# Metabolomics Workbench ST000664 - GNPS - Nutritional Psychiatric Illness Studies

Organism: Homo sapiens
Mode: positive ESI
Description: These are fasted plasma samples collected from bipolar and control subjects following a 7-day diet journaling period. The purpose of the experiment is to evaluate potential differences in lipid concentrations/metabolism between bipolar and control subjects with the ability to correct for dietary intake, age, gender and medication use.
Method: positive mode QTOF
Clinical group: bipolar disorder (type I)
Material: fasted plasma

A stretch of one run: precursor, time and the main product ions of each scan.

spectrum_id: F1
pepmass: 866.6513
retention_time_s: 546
x: [184.077, 217.019, 258.105, 672.622, 674.626, 683.645, 722.494, 762.529, 781.523, 781.556, 781.614, 784.570, 806.452, 806.534, 806.611, 807.635, 808.579, 808.624]
relInt: [72, 55, 39, 999, 62, 108, 31, 34, 63, 151, 37, 25, 39, 28, 72, 210, 156, 21]

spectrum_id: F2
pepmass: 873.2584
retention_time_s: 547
x: [59.063, 184.072, 815.680, 873.260]
relInt: [56, 43, 7, 999]

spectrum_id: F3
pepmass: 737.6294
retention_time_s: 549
x: [59.063, 179.001, 180.000, 180.011, 323.227, 351.252, 431.288, 432.264, 432.283, 449.299, 450.273, 543.321, 579.527, 632.631, 646.646, 677.534, 679.546, 702.548, 702.579, 720.503, 720.591, 720.629]
relInt: [800, 288, 147, 71, 76, 79, 219, 66, 245, 112, 67, 99, 500, 266, 134, 734, 110, 355, 999, 407, 208, 199]

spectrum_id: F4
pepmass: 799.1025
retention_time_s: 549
x: [217.018, 393.033, 411.046, 587.056, 605.074, 781.088, 799.098]
relInt: [555, 32, 999, 54, 319, 22, 213]

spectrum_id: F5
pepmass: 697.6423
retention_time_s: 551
x: [59.063, 326.310, 339.287, 340.296, 341.305, 342.298, 342.314, 369.360, 369.383, 370.350, 395.325, 399.371, 514.467, 559.408, 580.541, 581.553, 582.538, 634.629, 652.667, 679.670, 680.431, 680.591]
relInt: [999, 42, 410, 363, 127, 168, 249, 75, 45, 224, 77, 47, 88, 122, 274, 75, 853, 98, 208, 934, 121, 142]

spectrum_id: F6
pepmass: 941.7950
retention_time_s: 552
x: [59.062, 184.074, 253.090, 551.644, 685.538, 685.586, 747.625, 780.550, 799.569, 856.549, 856.599, 879.403, 879.575, 881.482, 881.522, 883.665, 883.708, 883.741, 906.701, 906.773, 938.697, 941.784]
relInt: [9, 236, 21, 25, 31, 10, 7, 7, 11, 23, 12, 16, 8, 12, 8, 28, 29, 24, 12, 12, 16, 999]

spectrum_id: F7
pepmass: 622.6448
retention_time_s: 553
x: [254.288, 264.273, 268.299, 286.311, 309.280, 311.292, 338.334, 340.357, 354.372, 371.055, 604.633, 605.594, 620.617, 622.638]
relInt: [8, 5, 142, 25, 8, 17, 13, 24, 48, 35, 214, 15, 5, 999]

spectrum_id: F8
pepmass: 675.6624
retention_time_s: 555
x: [360.352, 640.624, 658.638, 675.656]
relInt: [440, 999, 31, 78]

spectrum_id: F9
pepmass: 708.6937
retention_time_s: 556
x: [59.065, 135.118, 161.135, 190.171, 244.209, 272.251, 304.230, 305.243, 337.280, 339.285, 368.334, 369.354, 370.355, 371.358, 409.366, 411.396, 631.536, 648.541, 673.586, 690.651, 690.681, 708.695]
relInt: [91, 28, 19, 16, 19, 20, 44, 54, 65, 38, 34, 203, 347, 241, 18, 36, 22, 53, 310, 47, 62, 999]

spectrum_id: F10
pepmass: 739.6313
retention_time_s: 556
x: [59.063, 80.949, 657.630, 680.619, 681.615, 737.258, 739.632]
relInt: [71, 11, 5, 228, 101, 16, 999]

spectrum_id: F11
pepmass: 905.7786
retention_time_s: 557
x: [59.064, 184.073, 195.033, 253.090, 604.531, 605.475, 606.578, 632.480, 679.616, 680.612, 681.624, 711.566, 823.642, 828.497, 845.544, 845.595, 846.630, 846.658, 847.683, 870.747, 888.562, 905.772]
relInt: [40, 42, 31, 114, 20, 34, 17, 22, 19, 31, 16, 165, 18, 39, 18, 16, 41, 26, 21, 18, 58, 999]

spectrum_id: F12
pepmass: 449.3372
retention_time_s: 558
x: [59.063, 116.967, 195.034, 197.040, 254.088, 255.092, 330.933, 449.341]
relInt: [999, 176, 391, 252, 195, 339, 30, 877]
